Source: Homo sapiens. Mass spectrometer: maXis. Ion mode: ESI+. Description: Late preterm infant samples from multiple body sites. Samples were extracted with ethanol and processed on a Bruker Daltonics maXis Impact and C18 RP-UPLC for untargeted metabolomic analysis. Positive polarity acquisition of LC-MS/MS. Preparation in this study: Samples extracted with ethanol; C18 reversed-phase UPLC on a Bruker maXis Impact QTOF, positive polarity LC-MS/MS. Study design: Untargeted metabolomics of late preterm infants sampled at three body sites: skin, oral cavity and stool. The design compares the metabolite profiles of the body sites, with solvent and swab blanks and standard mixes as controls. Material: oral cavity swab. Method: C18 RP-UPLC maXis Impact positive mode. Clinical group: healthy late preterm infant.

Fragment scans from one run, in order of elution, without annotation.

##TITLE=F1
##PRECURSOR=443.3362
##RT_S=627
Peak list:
m/z=443.337; rel_int=100
m/z=389.176; rel_int=9
m/z=177.030; rel_int=4
m/z=315.104; rel_int=4
m/z=441.327; rel_int=3
m/z=179.067; rel_int=3
m/z=333.109; rel_int=3
m/z=105.032; rel_int=3

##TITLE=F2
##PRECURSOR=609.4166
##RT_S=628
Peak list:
m/z=609.417; rel_int=100
m/z=389.253; rel_int=5
m/z=447.299; rel_int=4
m/z=409.268; rel_int=4
m/z=563.377; rel_int=4
m/z=117.092; rel_int=3
m/z=496.333; rel_int=3
m/z=505.335; rel_int=3
m/z=174.075; rel_int=3
m/z=564.379; rel_int=2
m/z=438.285; rel_int=2
m/z=204.091; rel_int=2
m/z=232.114; rel_int=2
m/z=175.134; rel_int=2
m/z=249.063; rel_int=2
m/z=467.317; rel_int=2
m/z=155.080; rel_int=2
m/z=554.384; rel_int=2

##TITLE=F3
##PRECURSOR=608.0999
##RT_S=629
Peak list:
m/z=447.297; rel_int=100
m/z=389.252; rel_int=96
m/z=505.336; rel_int=81
m/z=117.091; rel_int=75
m/z=409.269; rel_int=60
m/z=563.378; rel_int=55
m/z=203.095; rel_int=55
m/z=496.331; rel_int=45
m/z=371.243; rel_int=45
m/z=261.133; rel_int=43
m/z=174.073; rel_int=42
m/z=445.277; rel_int=37
m/z=157.106; rel_int=36
m/z=467.314; rel_int=35
m/z=232.116; rel_int=35
m/z=249.067; rel_int=34
m/z=380.754; rel_int=32
m/z=81.031; rel_int=31

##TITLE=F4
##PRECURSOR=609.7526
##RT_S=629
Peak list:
m/z=609.752; rel_int=100
m/z=505.343; rel_int=4
m/z=174.074; rel_int=4
m/z=447.297; rel_int=4
m/z=389.250; rel_int=4
m/z=438.294; rel_int=3
m/z=563.377; rel_int=3
m/z=117.093; rel_int=2
m/z=481.236; rel_int=2
m/z=203.095; rel_int=2
m/z=564.395; rel_int=2
m/z=99.082; rel_int=2
m/z=313.196; rel_int=2
m/z=175.134; rel_int=2
m/z=380.250; rel_int=2
m/z=506.341; rel_int=2
m/z=232.118; rel_int=2
m/z=467.309; rel_int=2

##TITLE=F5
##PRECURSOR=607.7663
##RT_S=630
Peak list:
m/z=447.291; rel_int=100
m/z=389.254; rel_int=80
m/z=505.335; rel_int=78
m/z=563.382; rel_int=63
m/z=174.072; rel_int=53
m/z=117.092; rel_int=52
m/z=155.080; rel_int=49
m/z=409.266; rel_int=44
m/z=175.132; rel_int=41
m/z=313.203; rel_int=38
m/z=233.173; rel_int=35
m/z=203.095; rel_int=34
m/z=175.073; rel_int=34
m/z=365.140; rel_int=33
m/z=438.291; rel_int=31
m/z=307.107; rel_int=31
m/z=232.118; rel_int=30
m/z=390.259; rel_int=30

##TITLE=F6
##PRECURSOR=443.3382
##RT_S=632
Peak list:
m/z=443.336; rel_int=100
m/z=315.100; rel_int=8
m/z=179.068; rel_int=6
m/z=441.321; rel_int=6
m/z=389.174; rel_int=5
m/z=259.035; rel_int=5

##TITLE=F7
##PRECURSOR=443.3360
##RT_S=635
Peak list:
m/z=443.337; rel_int=100
m/z=315.093; rel_int=7
m/z=259.038; rel_int=5
m/z=179.068; rel_int=5
m/z=441.321; rel_int=4
m/z=389.173; rel_int=4
m/z=333.117; rel_int=4

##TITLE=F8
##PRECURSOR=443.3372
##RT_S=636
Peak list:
m/z=443.337; rel_int=100
m/z=179.069; rel_int=8
m/z=315.101; rel_int=5
m/z=441.323; rel_int=4
m/z=389.169; rel_int=4
m/z=259.038; rel_int=3

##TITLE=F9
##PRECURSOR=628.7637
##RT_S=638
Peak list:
m/z=628.764; rel_int=100
m/z=447.296; rel_int=9
m/z=621.414; rel_int=7
m/z=117.094; rel_int=5
m/z=232.115; rel_int=4
m/z=389.247; rel_int=4
m/z=563.376; rel_int=4
m/z=175.133; rel_int=4
m/z=209.032; rel_int=4
m/z=496.331; rel_int=4
m/z=505.332; rel_int=4
m/z=380.246; rel_int=3
m/z=409.265; rel_int=3
m/z=438.289; rel_int=3
m/z=625.036; rel_int=3
m/z=467.311; rel_int=3
m/z=445.275; rel_int=3
m/z=525.351; rel_int=2

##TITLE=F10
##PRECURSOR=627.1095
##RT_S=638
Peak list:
m/z=624.037; rel_int=100
m/z=625.036; rel_int=17
m/z=623.041; rel_int=11
m/z=409.271; rel_int=10
m/z=542.019; rel_int=9
m/z=447.295; rel_int=9
m/z=389.258; rel_int=9
m/z=563.378; rel_int=7
m/z=117.092; rel_int=7
m/z=623.947; rel_int=7
m/z=438.293; rel_int=6
m/z=505.335; rel_int=6
m/z=496.331; rel_int=6
m/z=175.132; rel_int=5
m/z=621.405; rel_int=5
m/z=203.097; rel_int=5
m/z=525.350; rel_int=4
m/z=560.015; rel_int=4

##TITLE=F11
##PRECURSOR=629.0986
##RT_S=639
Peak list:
m/z=629.098; rel_int=100
m/z=447.295; rel_int=9
m/z=621.423; rel_int=8
m/z=563.380; rel_int=5
m/z=389.253; rel_int=5
m/z=505.339; rel_int=5
m/z=438.290; rel_int=4
m/z=117.091; rel_int=4
m/z=203.095; rel_int=3
m/z=467.317; rel_int=3
m/z=313.199; rel_int=3
m/z=380.252; rel_int=3
m/z=409.275; rel_int=3
m/z=496.336; rel_int=3
m/z=365.147; rel_int=3
m/z=233.178; rel_int=2
m/z=622.418; rel_int=2
m/z=186.124; rel_int=2

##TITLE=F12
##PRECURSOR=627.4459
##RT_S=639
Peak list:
m/z=624.035; rel_int=100
m/z=389.251; rel_int=19
m/z=447.293; rel_int=16
m/z=621.422; rel_int=14
m/z=505.339; rel_int=13
m/z=625.038; rel_int=11
m/z=117.093; rel_int=11
m/z=542.011; rel_int=11
m/z=380.248; rel_int=10
m/z=186.127; rel_int=9
m/z=563.383; rel_int=9
m/z=496.339; rel_int=9
m/z=525.360; rel_int=9
m/z=438.292; rel_int=9
m/z=175.135; rel_int=8
m/z=313.203; rel_int=8
m/z=232.115; rel_int=7
m/z=174.075; rel_int=7

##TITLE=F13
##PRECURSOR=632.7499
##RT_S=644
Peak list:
m/z=629.432; rel_int=100
m/z=629.767; rel_int=58
m/z=629.097; rel_int=39
m/z=630.104; rel_int=20
m/z=174.074; rel_int=7
m/z=203.094; rel_int=7
m/z=563.381; rel_int=6
m/z=630.437; rel_int=6
m/z=209.032; rel_int=4
m/z=249.062; rel_int=4
m/z=505.338; rel_int=4
m/z=621.418; rel_int=4

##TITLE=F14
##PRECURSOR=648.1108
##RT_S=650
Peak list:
m/z=337.107; rel_int=100
m/z=648.113; rel_int=56
m/z=338.111; rel_int=11
m/z=621.425; rel_int=8
m/z=174.074; rel_int=6
m/z=409.275; rel_int=6
m/z=467.318; rel_int=5
m/z=447.298; rel_int=5
m/z=389.250; rel_int=5
m/z=175.136; rel_int=5
m/z=505.344; rel_int=3

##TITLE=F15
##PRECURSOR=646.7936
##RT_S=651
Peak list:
m/z=337.107; rel_int=100
m/z=447.294; rel_int=17
m/z=505.338; rel_int=16
m/z=389.256; rel_int=12
m/z=175.132; rel_int=12
m/z=563.378; rel_int=12
m/z=467.314; rel_int=11
m/z=409.267; rel_int=10
m/z=174.077; rel_int=9
m/z=621.427; rel_int=9
m/z=117.093; rel_int=8
m/z=203.092; rel_int=8
m/z=438.288; rel_int=8
m/z=115.077; rel_int=7
m/z=338.110; rel_int=7
m/z=380.247; rel_int=6
m/z=429.294; rel_int=6
m/z=233.173; rel_int=6

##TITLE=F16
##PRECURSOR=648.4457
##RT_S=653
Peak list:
m/z=648.447; rel_int=100
m/z=337.107; rel_int=64
m/z=338.110; rel_int=8
m/z=563.376; rel_int=7
m/z=447.295; rel_int=6
m/z=467.315; rel_int=6
m/z=496.329; rel_int=5
m/z=389.253; rel_int=5
m/z=409.276; rel_int=4
m/z=117.091; rel_int=4
m/z=351.226; rel_int=4
m/z=621.416; rel_int=4
m/z=380.249; rel_int=4
m/z=438.290; rel_int=4
m/z=505.330; rel_int=4
m/z=313.199; rel_int=3
m/z=175.132; rel_int=3
m/z=203.097; rel_int=3

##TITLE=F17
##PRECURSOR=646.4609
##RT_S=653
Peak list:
m/z=337.106; rel_int=100
m/z=447.295; rel_int=35
m/z=505.336; rel_int=34
m/z=175.135; rel_int=31
m/z=117.092; rel_int=29
m/z=409.271; rel_int=29
m/z=621.421; rel_int=28
m/z=467.313; rel_int=27
m/z=233.177; rel_int=26
m/z=438.290; rel_int=24
m/z=563.379; rel_int=22
m/z=389.251; rel_int=21
m/z=380.251; rel_int=20
m/z=157.123; rel_int=18
m/z=554.377; rel_int=18
m/z=438.794; rel_int=17
m/z=342.219; rel_int=16
m/z=351.234; rel_int=15

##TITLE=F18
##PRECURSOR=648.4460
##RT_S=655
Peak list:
m/z=648.446; rel_int=100
m/z=337.107; rel_int=44
m/z=621.427; rel_int=8
m/z=505.338; rel_int=8
m/z=563.377; rel_int=7
m/z=447.294; rel_int=7
m/z=389.253; rel_int=6
m/z=409.269; rel_int=5
m/z=438.292; rel_int=5
m/z=117.092; rel_int=4
m/z=380.246; rel_int=4
m/z=338.108; rel_int=4
m/z=409.770; rel_int=3
m/z=115.075; rel_int=3
m/z=467.809; rel_int=3
m/z=438.790; rel_int=3
m/z=351.228; rel_int=3
m/z=467.312; rel_int=3

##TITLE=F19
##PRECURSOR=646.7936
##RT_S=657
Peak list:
m/z=337.107; rel_int=100
m/z=447.296; rel_int=47
m/z=505.338; rel_int=44
m/z=409.269; rel_int=43
m/z=389.254; rel_int=41
m/z=621.420; rel_int=41
m/z=563.378; rel_int=38
m/z=380.251; rel_int=30
m/z=438.295; rel_int=28
m/z=117.091; rel_int=28
m/z=186.125; rel_int=25
m/z=467.309; rel_int=23
m/z=175.135; rel_int=22
m/z=438.791; rel_int=21
m/z=496.329; rel_int=21
m/z=371.244; rel_int=19
m/z=525.350; rel_int=18
m/z=409.774; rel_int=17

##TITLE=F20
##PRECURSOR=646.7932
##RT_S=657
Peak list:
m/z=337.108; rel_int=100
m/z=447.291; rel_int=37
m/z=621.424; rel_int=34
m/z=389.253; rel_int=34
m/z=563.382; rel_int=33
m/z=505.336; rel_int=29
m/z=409.269; rel_int=28
m/z=467.312; rel_int=25
m/z=438.287; rel_int=24
m/z=117.092; rel_int=24
m/z=438.795; rel_int=17
m/z=313.201; rel_int=16
m/z=380.247; rel_int=16
m/z=467.813; rel_int=14
m/z=175.135; rel_int=13
m/z=622.424; rel_int=13
m/z=496.830; rel_int=13
m/z=186.126; rel_int=13

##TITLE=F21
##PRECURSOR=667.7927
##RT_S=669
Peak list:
m/z=667.793; rel_int=100
m/z=447.294; rel_int=10
m/z=438.291; rel_int=9
m/z=563.379; rel_int=8
m/z=505.339; rel_int=7
m/z=496.333; rel_int=7
m/z=389.253; rel_int=6
m/z=380.252; rel_int=6
m/z=117.092; rel_int=5
m/z=409.268; rel_int=5
m/z=313.199; rel_int=5
m/z=621.422; rel_int=5
m/z=467.314; rel_int=5
m/z=525.355; rel_int=4
m/z=622.424; rel_int=4
m/z=496.834; rel_int=3
m/z=175.134; rel_int=3
m/z=503.322; rel_int=3

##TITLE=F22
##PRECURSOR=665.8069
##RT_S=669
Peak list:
m/z=447.295; rel_int=100
m/z=621.423; rel_int=83
m/z=505.336; rel_int=67
m/z=438.290; rel_int=63
m/z=496.331; rel_int=58
m/z=563.378; rel_int=48
m/z=663.465; rel_int=47
m/z=175.137; rel_int=46
m/z=117.092; rel_int=46
m/z=467.313; rel_int=45
m/z=380.249; rel_int=45
m/z=389.254; rel_int=43
m/z=371.247; rel_int=38
m/z=438.791; rel_int=36
m/z=233.178; rel_int=32
m/z=186.123; rel_int=31
m/z=409.265; rel_int=29
m/z=351.230; rel_int=28

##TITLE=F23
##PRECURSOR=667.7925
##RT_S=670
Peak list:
m/z=667.795; rel_int=100
m/z=447.293; rel_int=10
m/z=389.254; rel_int=7
m/z=505.335; rel_int=6
m/z=467.309; rel_int=6
m/z=409.267; rel_int=6
m/z=621.424; rel_int=5
m/z=117.091; rel_int=5
m/z=563.378; rel_int=5
m/z=438.289; rel_int=4
m/z=496.330; rel_int=4
m/z=331.213; rel_int=3
m/z=438.791; rel_int=3
m/z=622.422; rel_int=3
m/z=186.125; rel_int=3
m/z=233.176; rel_int=3
m/z=175.134; rel_int=3
m/z=467.809; rel_int=3

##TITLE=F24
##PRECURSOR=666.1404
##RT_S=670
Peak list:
m/z=447.299; rel_int=100
m/z=409.266; rel_int=83
m/z=438.290; rel_int=72
m/z=505.335; rel_int=68
m/z=389.253; rel_int=64
m/z=563.377; rel_int=63
m/z=467.311; rel_int=61
m/z=351.229; rel_int=47
m/z=621.425; rel_int=44
m/z=380.248; rel_int=43
m/z=175.134; rel_int=38
m/z=496.833; rel_int=36
m/z=186.126; rel_int=36
m/z=233.175; rel_int=35
m/z=371.242; rel_int=32
m/z=117.090; rel_int=30
m/z=525.359; rel_int=28
m/z=438.788; rel_int=28

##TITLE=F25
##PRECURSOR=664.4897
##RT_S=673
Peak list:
m/z=447.295; rel_int=100
m/z=438.292; rel_int=95
m/z=389.253; rel_int=86
m/z=621.422; rel_int=85
m/z=563.381; rel_int=77
m/z=467.311; rel_int=71
m/z=505.336; rel_int=68
m/z=175.135; rel_int=64
m/z=117.092; rel_int=61
m/z=409.268; rel_int=57
m/z=380.247; rel_int=53
m/z=409.773; rel_int=42
m/z=496.333; rel_int=41
m/z=99.081; rel_int=40
m/z=331.209; rel_int=39
m/z=157.106; rel_int=38
m/z=186.123; rel_int=37
m/z=313.199; rel_int=34

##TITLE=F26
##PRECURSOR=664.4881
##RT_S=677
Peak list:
m/z=447.295; rel_int=100
m/z=389.255; rel_int=93
m/z=563.378; rel_int=91
m/z=621.423; rel_int=88
m/z=505.336; rel_int=83
m/z=409.269; rel_int=80
m/z=380.248; rel_int=69
m/z=438.288; rel_int=56
m/z=175.134; rel_int=53
m/z=117.092; rel_int=51
m/z=496.335; rel_int=51
m/z=439.295; rel_int=47
m/z=438.797; rel_int=47
m/z=467.314; rel_int=44
m/z=331.210; rel_int=42
m/z=409.768; rel_int=42
m/z=467.811; rel_int=40
m/z=313.199; rel_int=37

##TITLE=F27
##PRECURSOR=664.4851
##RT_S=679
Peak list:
m/z=447.297; rel_int=100
m/z=389.251; rel_int=90
m/z=409.267; rel_int=63
m/z=467.311; rel_int=60
m/z=563.378; rel_int=58
m/z=621.424; rel_int=54
m/z=438.795; rel_int=51
m/z=505.336; rel_int=47
m/z=467.808; rel_int=46
m/z=117.092; rel_int=45
m/z=438.293; rel_int=45
m/z=551.329; rel_int=45
m/z=175.133; rel_int=43
m/z=99.081; rel_int=39
m/z=495.267; rel_int=39
m/z=233.177; rel_int=37
m/z=496.342; rel_int=35
m/z=157.124; rel_int=34

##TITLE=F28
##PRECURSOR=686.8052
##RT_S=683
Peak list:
m/z=686.809; rel_int=100
m/z=505.338; rel_int=8
m/z=679.463; rel_int=8
m/z=438.291; rel_int=6
m/z=621.415; rel_int=6
m/z=409.264; rel_int=5
m/z=680.464; rel_int=5
m/z=117.092; rel_int=5
m/z=389.248; rel_int=5
m/z=409.770; rel_int=5
m/z=467.307; rel_int=4
m/z=438.790; rel_int=4
m/z=233.182; rel_int=4
m/z=175.133; rel_int=4
m/z=337.108; rel_int=4
m/z=447.295; rel_int=4
m/z=380.247; rel_int=4
m/z=503.322; rel_int=4

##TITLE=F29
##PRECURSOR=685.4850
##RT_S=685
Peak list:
m/z=621.419; rel_int=100
m/z=447.294; rel_int=99
m/z=467.315; rel_int=94
m/z=679.459; rel_int=88
m/z=117.089; rel_int=85
m/z=505.339; rel_int=84
m/z=389.256; rel_int=78
m/z=438.289; rel_int=67
m/z=563.379; rel_int=62
m/z=233.179; rel_int=56
m/z=175.135; rel_int=47
m/z=409.270; rel_int=40
m/z=331.207; rel_int=39
m/z=496.832; rel_int=39
m/z=351.224; rel_int=38
m/z=496.325; rel_int=38
m/z=409.770; rel_int=36
m/z=380.249; rel_int=36

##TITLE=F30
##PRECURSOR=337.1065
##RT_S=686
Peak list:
m/z=337.107; rel_int=100
m/z=335.185; rel_int=11
m/z=115.967; rel_int=5

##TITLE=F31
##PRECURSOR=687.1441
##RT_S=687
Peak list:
m/z=687.142; rel_int=100
m/z=438.293; rel_int=7
m/z=409.269; rel_int=6
m/z=467.312; rel_int=6
m/z=447.294; rel_int=6
m/z=563.376; rel_int=6
m/z=621.423; rel_int=6
m/z=679.461; rel_int=5
m/z=117.090; rel_int=5
m/z=389.251; rel_int=5
m/z=505.334; rel_int=5
m/z=380.248; rel_int=5
m/z=496.329; rel_int=4
m/z=525.351; rel_int=3
m/z=467.817; rel_int=3
m/z=175.134; rel_int=3
m/z=313.198; rel_int=3
m/z=351.230; rel_int=3

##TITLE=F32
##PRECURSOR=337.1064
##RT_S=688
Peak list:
m/z=337.107; rel_int=100
m/z=335.184; rel_int=13
m/z=164.995; rel_int=3

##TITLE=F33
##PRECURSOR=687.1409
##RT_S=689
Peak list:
m/z=687.141; rel_int=100
m/z=438.290; rel_int=7
m/z=447.294; rel_int=6
m/z=621.422; rel_int=6
m/z=467.310; rel_int=5
m/z=496.333; rel_int=5
m/z=679.466; rel_int=5
m/z=563.378; rel_int=5
m/z=409.268; rel_int=5
m/z=117.090; rel_int=5
m/z=389.250; rel_int=4
m/z=525.345; rel_int=4
m/z=505.336; rel_int=4
m/z=438.790; rel_int=4
m/z=380.246; rel_int=3
m/z=186.126; rel_int=3
m/z=680.469; rel_int=3
m/z=351.226; rel_int=3

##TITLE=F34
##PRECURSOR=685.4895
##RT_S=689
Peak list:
m/z=409.268; rel_int=100
m/z=447.293; rel_int=98
m/z=117.092; rel_int=90
m/z=389.254; rel_int=90
m/z=505.338; rel_int=85
m/z=679.458; rel_int=83
m/z=563.380; rel_int=82
m/z=621.425; rel_int=79
m/z=496.336; rel_int=75
m/z=438.290; rel_int=74
m/z=467.305; rel_int=70
m/z=438.792; rel_int=66
m/z=175.134; rel_int=57
m/z=380.252; rel_int=56
m/z=351.228; rel_int=47
m/z=115.075; rel_int=42
m/z=496.836; rel_int=40
m/z=506.340; rel_int=40

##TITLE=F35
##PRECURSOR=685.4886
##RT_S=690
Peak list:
m/z=621.421; rel_int=100
m/z=117.091; rel_int=100
m/z=679.462; rel_int=94
m/z=409.271; rel_int=85
m/z=438.292; rel_int=85
m/z=505.340; rel_int=81
m/z=389.251; rel_int=71
m/z=496.331; rel_int=70
m/z=467.312; rel_int=69
m/z=380.249; rel_int=65
m/z=175.134; rel_int=62
m/z=447.293; rel_int=61
m/z=563.382; rel_int=59
m/z=467.816; rel_int=49
m/z=371.242; rel_int=44
m/z=496.833; rel_int=43
m/z=380.755; rel_int=41
m/z=525.855; rel_int=39

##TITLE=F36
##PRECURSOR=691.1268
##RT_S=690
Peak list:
m/z=687.809; rel_int=100
m/z=687.476; rel_int=86
m/z=688.143; rel_int=43
m/z=687.144; rel_int=18
m/z=688.477; rel_int=10
m/z=365.143; rel_int=7
m/z=679.464; rel_int=6
m/z=597.324; rel_int=5
m/z=389.248; rel_int=5
m/z=307.105; rel_int=5
m/z=249.064; rel_int=5
m/z=505.332; rel_int=4
m/z=655.352; rel_int=4
m/z=563.375; rel_int=4
m/z=203.096; rel_int=4
m/z=290.154; rel_int=4
m/z=211.260; rel_int=4
m/z=305.090; rel_int=4

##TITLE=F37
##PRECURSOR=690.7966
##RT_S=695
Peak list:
m/z=687.476; rel_int=100
m/z=687.810; rel_int=71
m/z=687.144; rel_int=70
m/z=688.147; rel_int=21
m/z=688.477; rel_int=9
m/z=686.804; rel_int=6

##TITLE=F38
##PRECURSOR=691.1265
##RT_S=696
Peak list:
m/z=687.476; rel_int=100
m/z=687.807; rel_int=79
m/z=688.139; rel_int=36
m/z=688.474; rel_int=13
m/z=687.128; rel_int=13
m/z=174.074; rel_int=5
m/z=290.154; rel_int=4
m/z=597.315; rel_int=4
m/z=621.423; rel_int=4
m/z=209.035; rel_int=4
m/z=211.031; rel_int=4
m/z=563.382; rel_int=4
m/z=687.387; rel_int=3
m/z=247.050; rel_int=3
m/z=679.456; rel_int=3
m/z=365.139; rel_int=3
m/z=687.672; rel_int=3
m/z=688.804; rel_int=3

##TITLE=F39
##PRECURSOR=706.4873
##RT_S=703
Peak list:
m/z=365.138; rel_int=100
m/z=706.489; rel_int=97
m/z=366.141; rel_int=20
m/z=409.268; rel_int=8
m/z=447.292; rel_int=8
m/z=563.377; rel_int=7
m/z=467.310; rel_int=7
m/z=505.335; rel_int=6
m/z=389.255; rel_int=6
m/z=117.091; rel_int=5
m/z=380.248; rel_int=5
m/z=175.135; rel_int=5
m/z=438.287; rel_int=4
m/z=679.466; rel_int=4
m/z=496.843; rel_int=4
m/z=621.425; rel_int=4
m/z=622.422; rel_int=4
m/z=438.794; rel_int=3

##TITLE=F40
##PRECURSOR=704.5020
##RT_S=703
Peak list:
m/z=365.138; rel_int=100
m/z=366.140; rel_int=16
m/z=467.317; rel_int=10
m/z=447.295; rel_int=8
m/z=117.092; rel_int=7
m/z=621.422; rel_int=6
m/z=505.336; rel_int=6
m/z=438.288; rel_int=6
m/z=679.473; rel_int=5
m/z=389.254; rel_int=5
m/z=525.859; rel_int=5
m/z=467.809; rel_int=5
m/z=563.378; rel_int=5
m/z=525.369; rel_int=4
m/z=409.267; rel_int=4
m/z=496.328; rel_int=4
m/z=409.766; rel_int=4
m/z=157.105; rel_int=4

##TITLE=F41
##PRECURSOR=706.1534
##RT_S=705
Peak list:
m/z=706.153; rel_int=100
m/z=365.138; rel_int=76
m/z=366.141; rel_int=13
m/z=621.414; rel_int=9
m/z=447.292; rel_int=9
m/z=554.375; rel_int=8
m/z=563.377; rel_int=7
m/z=438.292; rel_int=7
m/z=467.309; rel_int=7
m/z=679.462; rel_int=6
m/z=496.336; rel_int=6
m/z=525.351; rel_int=6
m/z=505.336; rel_int=6
m/z=409.272; rel_int=5
m/z=380.246; rel_int=5
m/z=365.094; rel_int=5
m/z=244.167; rel_int=4
m/z=389.257; rel_int=4

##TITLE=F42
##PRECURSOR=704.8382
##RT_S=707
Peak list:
m/z=365.138; rel_int=100
m/z=409.271; rel_int=17
m/z=366.139; rel_int=13
m/z=438.292; rel_int=12
m/z=563.383; rel_int=11
m/z=380.248; rel_int=10
m/z=447.292; rel_int=10
m/z=621.415; rel_int=9
m/z=505.337; rel_int=9
m/z=175.134; rel_int=8
m/z=496.328; rel_int=7
m/z=99.083; rel_int=7
m/z=467.815; rel_int=6
m/z=679.465; rel_int=6
m/z=467.311; rel_int=6
m/z=525.856; rel_int=6
m/z=233.176; rel_int=6
m/z=554.377; rel_int=6

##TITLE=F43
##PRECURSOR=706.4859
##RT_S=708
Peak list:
m/z=706.487; rel_int=100
m/z=365.138; rel_int=41
m/z=366.143; rel_int=9
m/z=505.338; rel_int=6
m/z=467.310; rel_int=6
m/z=409.270; rel_int=6
m/z=380.245; rel_int=5
m/z=447.296; rel_int=5
m/z=438.286; rel_int=5
m/z=621.417; rel_int=4
m/z=525.352; rel_int=4
m/z=389.250; rel_int=4
m/z=117.091; rel_int=4
m/z=496.333; rel_int=4
m/z=563.384; rel_int=4
m/z=496.835; rel_int=3
m/z=679.456; rel_int=3
m/z=680.461; rel_int=2

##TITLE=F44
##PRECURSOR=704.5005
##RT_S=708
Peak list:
m/z=365.137; rel_int=100
m/z=409.269; rel_int=22
m/z=679.459; rel_int=16
m/z=438.290; rel_int=16
m/z=505.334; rel_int=16
m/z=496.330; rel_int=15
m/z=621.414; rel_int=15
m/z=563.377; rel_int=15
m/z=467.312; rel_int=14
m/z=447.296; rel_int=14
m/z=380.246; rel_int=14
m/z=117.093; rel_int=13
m/z=366.139; rel_int=12
m/z=467.812; rel_int=12
m/z=496.835; rel_int=11
m/z=351.227; rel_int=11
m/z=525.348; rel_int=10
m/z=525.852; rel_int=10

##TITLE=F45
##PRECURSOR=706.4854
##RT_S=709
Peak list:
m/z=706.488; rel_int=100
m/z=365.137; rel_int=40
m/z=447.293; rel_int=8
m/z=438.289; rel_int=7
m/z=563.376; rel_int=6
m/z=366.141; rel_int=6
m/z=467.307; rel_int=5
m/z=496.331; rel_int=5
m/z=505.338; rel_int=5
m/z=389.253; rel_int=5
m/z=380.248; rel_int=5
m/z=409.267; rel_int=5
m/z=679.467; rel_int=5
m/z=438.793; rel_int=5
m/z=157.106; rel_int=4
m/z=467.814; rel_int=4
m/z=621.418; rel_int=4
m/z=525.355; rel_int=4

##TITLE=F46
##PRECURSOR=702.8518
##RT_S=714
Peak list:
m/z=365.138; rel_int=100
m/z=447.295; rel_int=49
m/z=438.291; rel_int=47
m/z=467.313; rel_int=47
m/z=505.338; rel_int=45
m/z=496.332; rel_int=41
m/z=409.268; rel_int=38
m/z=186.125; rel_int=34
m/z=117.091; rel_int=30
m/z=496.837; rel_int=30
m/z=525.351; rel_int=30
m/z=563.378; rel_int=28
m/z=380.751; rel_int=28
m/z=389.254; rel_int=28
m/z=679.462; rel_int=27
m/z=621.416; rel_int=27
m/z=583.402; rel_int=24
m/z=467.817; rel_int=24

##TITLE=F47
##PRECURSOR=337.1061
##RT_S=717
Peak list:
m/z=337.106; rel_int=100
m/z=335.185; rel_int=12

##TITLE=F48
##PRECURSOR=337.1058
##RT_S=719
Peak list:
m/z=337.105; rel_int=100
m/z=335.184; rel_int=11

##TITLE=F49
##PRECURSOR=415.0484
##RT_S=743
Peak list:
m/z=149.060; rel_int=100
m/z=105.033; rel_int=37
m/z=283.027; rel_int=27
m/z=239.001; rel_int=21
m/z=212.986; rel_int=19
m/z=150.064; rel_int=13
m/z=195.011; rel_int=10
m/z=150.984; rel_int=9
m/z=265.016; rel_int=8
m/z=257.012; rel_int=5
m/z=230.997; rel_int=5
m/z=106.038; rel_int=4
m/z=220.993; rel_int=4
m/z=284.032; rel_int=3
m/z=194.974; rel_int=3

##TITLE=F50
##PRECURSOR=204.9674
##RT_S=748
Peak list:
m/z=105.034; rel_int=100
m/z=150.984; rel_int=64
m/z=168.995; rel_int=40
m/z=95.051; rel_int=28
m/z=77.039; rel_int=19
m/z=197.012; rel_int=14
m/z=148.988; rel_int=8
m/z=106.039; rel_int=8
m/z=151.987; rel_int=8
m/z=195.010; rel_int=7
m/z=132.979; rel_int=7
m/z=131.978; rel_int=7
m/z=133.977; rel_int=6
m/z=169.993; rel_int=5
